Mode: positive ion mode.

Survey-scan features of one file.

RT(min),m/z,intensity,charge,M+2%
5.14,236.939,1.0e1,-,-
5.15,111.520,8.1e0,-,-
5.17,111.984,1.4e1,-,-
5.18,115.965,1.5e1,-,-
5.18,594.269,1.2e1,-,-
5.18,186.961,2.7e1,-,-
5.18,110.019,2.1e1,-,-
5.19,114.077,9.1e0,-,-
5.19,130.004,8.1e0,-,-
5.23,401.157,9.8e0,-,-
5.23,130.969,4.1e1,-,-
5.23,112.960,8.1e0,-,-
5.24,139.990,9.1e0,-,-
5.24,102.009,6.1e0,-,-
5.25,114.972,9.1e0,-,-
5.26,891.193,2.2e1,-,-
5.26,145.935,9.7e0,-,-
5.26,113.017,8.1e0,-,-
5.27,111.020,4.4e1,-,-
5.27,111.523,6.1e0,-,-
5.29,1041.191,1.7e1,-,-
5.29,201.015,1.5e1,-,-
5.31,593.070,2.1e1,-,-
5.32,426.042,9.1e0,-,-
5.33,507.114,2.9e1,-,-
5.34,149.132,1.1e1,-,-
5.35,114.969,8.1e0,-,-
5.35,102.011,7.1e0,-,-
5.35,156.960,5.8e0,-,-
5.38,520.231,2.2e1,-,-
5.38,835.285,1.8e1,-,-
5.38,100.512,1.2e1,-,-
5.39,172.001,7.1e0,-,-
5.40,114.077,7.1e0,-,-
5.40,130.008,9.1e0,-,-
5.40,107.068,6.1e0,-,-
5.42,186.959,2.7e1,-,-
5.42,102.091,2.1e1,-,-
5.42,112.016,2.1e1,-,-
5.43,114.972,1.1e1,-,-
